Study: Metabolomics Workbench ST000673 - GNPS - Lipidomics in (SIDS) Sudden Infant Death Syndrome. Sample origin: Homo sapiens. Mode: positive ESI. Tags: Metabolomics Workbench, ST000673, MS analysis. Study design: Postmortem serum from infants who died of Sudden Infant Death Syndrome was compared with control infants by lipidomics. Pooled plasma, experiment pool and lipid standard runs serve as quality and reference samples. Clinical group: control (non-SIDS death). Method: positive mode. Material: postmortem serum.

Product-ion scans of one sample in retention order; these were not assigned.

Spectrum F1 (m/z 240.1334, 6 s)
223.145, 50; 223.108, 125; 223.086, 26;
199.029, 51; 198.148, 39; 198.116, 140;
198.080, 185; 197.089, 27; 195.114, 88;
181.090, 63; 180.971, 345; 177.046, 60;
164.075, 48; 158.006, 284; 157.968, 77;
157.093, 42; 156.110, 36; 156.043, 29;
155.115, 51; 155.104, 39; 155.081, 32;
153.095, 30; 149.016, 136; 139.083, 28;
139.041, 26; 138.052, 36; 133.081, 40;
127.082, 999; 115.047, 26; 113.066, 26;
111.051, 50; 103.035, 28; 98.973, 100;
85.037, 449; 84.079, 74; 73.026, 29

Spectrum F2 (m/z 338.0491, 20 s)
338.048, 38; 303.214, 13; 285.046, 200;
283.048, 54; 232.043, 107; 230.047, 53;
196.066, 47; 194.070, 43; 179.040, 999;
177.043, 982; 143.064, 21; 141.067, 33;
126.038, 21; 124.040, 35; 107.087, 12;
105.091, 56; 90.062, 51; 88.064, 212;
73.035, 45; 71.039, 220

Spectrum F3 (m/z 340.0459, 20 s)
340.048, 45; 338.045, 15; 323.201, 33;
287.043, 143; 285.046, 81; 234.041, 54;
232.044, 69; 230.043, 12; 198.063, 15;
196.066, 41; 194.069, 17; 181.037, 364;
179.040, 999; 177.043, 342; 143.064, 28;
141.065, 19; 126.037, 25; 124.040, 18;
107.088, 16; 105.090, 25; 90.062, 56;
88.064, 108; 73.036, 73; 71.039, 142

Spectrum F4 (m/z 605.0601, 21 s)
605.056, 175; 588.390, 66; 588.365, 415;
588.304, 80; 578.868, 66; 552.056, 191;
550.061, 85; 499.053, 365; 498.061, 166;
497.063, 165; 472.547, 101; 471.553, 113;
448.044, 103; 446.051, 380; 445.073, 81;
444.057, 366; 443.055, 90; 442.062, 97;
393.046, 237; 392.050, 191; 391.051, 447;
389.049, 201; 340.043, 324; 339.052, 142;
338.048, 999; 337.051, 114; 336.056, 260;
287.047, 93; 285.045, 481; 283.047, 162;
232.039, 135; 230.047, 109; 179.037, 227;
177.043, 297; 133.084, 115; 89.059, 85

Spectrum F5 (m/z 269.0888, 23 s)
209.119, 23; 209.094, 16; 186.994, 992;
186.829, 18; 170.945, 12; 170.858, 25;
168.949, 18; 156.044, 44; 150.975, 22;
137.046, 110; 136.940, 14; 112.896, 999;
110.037, 17; 104.993, 733; 96.920, 13

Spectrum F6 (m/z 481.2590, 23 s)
420.984, 24; 398.923, 98; 383.102, 17;
383.036, 18; 383.012, 30; 382.948, 168;
323.021, 19; 316.920, 963; 300.946, 727;
284.971, 79; 234.917, 207; 218.942, 812;
202.969, 56; 136.940, 999; 112.896, 24

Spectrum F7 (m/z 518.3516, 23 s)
518.357, 999; 501.323, 336; 483.277, 110;
482.920, 110; 472.857, 82; 465.276, 81;
456.884, 80; 420.873, 398; 420.687, 103;
420.089, 103; 390.856, 124; 354.101, 259;
348.930, 93; 346.928, 198; 345.949, 93;
338.865, 113; 338.683, 138; 338.131, 207;
334.895, 92; 322.890, 568; 318.916, 215;
315.209, 89; 308.853, 345; 294.868, 75;
292.878, 706; 245.997, 78; 236.912, 125;
234.916, 199; 219.950, 74; 166.951, 666;
138.936, 258; 136.939, 267; 133.088, 137;
114.893, 186; 112.894, 446; 89.063, 106

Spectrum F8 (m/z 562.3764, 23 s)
545.346, 44; 527.319, 52; 526.233, 78;
514.873, 127; 512.898, 51; 496.902, 46;
488.822, 50; 480.928, 199; 464.941, 206;
464.783, 999; 430.881, 63; 398.931, 44;
398.914, 79; 382.955, 92; 382.784, 89;
366.811, 118; 351.108, 50; 347.926, 63;
332.894, 236; 316.923, 390; 310.851, 47;
308.850, 285; 300.945, 365; 292.877, 714;
284.973, 86; 284.805, 257; 268.829, 250;
236.916, 106; 234.915, 370; 218.945, 302;
210.871, 72; 202.971, 75; 168.946, 92;
166.953, 58; 136.939, 424; 112.895, 485

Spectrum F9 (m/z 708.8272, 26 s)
708.825, 766; 660.376, 11; 626.820, 32;
611.337, 40; 610.849, 999; 608.883, 11;
528.848, 158; 512.873, 869; 496.894, 11;
430.870, 95; 414.896, 463; 334.892, 10;
332.895, 649; 316.920, 584; 234.916, 536;
218.943, 187; 136.940, 234

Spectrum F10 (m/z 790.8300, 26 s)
790.823, 999; 760.829, 11; 741.929, 31;
740.912, 8; 730.871, 9; 730.740, 9;
730.724, 11; 708.832, 14; 692.991, 23;
692.927, 16; 692.853, 208; 692.757, 24;
626.822, 37; 610.852, 439; 595.038, 10;
594.947, 8; 594.871, 532; 594.815, 8;
528.851, 47; 512.872, 353; 510.943, 10;
496.899, 383; 430.869, 41; 414.971, 7;
414.896, 309; 401.011, 7; 398.922, 115;
334.894, 13; 332.894, 307; 316.920, 485;
310.857, 8; 300.945, 62; 284.980, 8;
234.916, 225; 218.942, 123; 136.940, 96

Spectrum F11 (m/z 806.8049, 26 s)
806.798, 999; 776.773, 63; 774.120, 20;
757.908, 14; 746.789, 20; 746.740, 31;
708.926, 16; 708.824, 267; 708.734, 26;
648.834, 23; 626.883, 27; 626.825, 372;
611.060, 15; 611.007, 35; 610.848, 919;
610.770, 20; 608.904, 23; 594.873, 26;
528.917, 22; 528.845, 403; 512.871, 790;
510.933, 15; 498.885, 18; 468.899, 20;
430.870, 181; 414.898, 353; 401.027, 21;
346.929, 26; 332.893, 852; 331.926, 14;
318.912, 17; 316.921, 346; 292.875, 18;
234.916, 434; 218.943, 81; 136.939, 122

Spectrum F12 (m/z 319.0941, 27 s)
319.094, 604; 274.909, 86; 236.914, 105;
234.915, 37; 221.033, 999; 220.941, 178;
220.900, 39; 218.942, 94; 176.935, 17;
176.874, 15; 160.902, 19; 138.938, 332;
136.940, 556; 122.925, 21; 94.930, 47
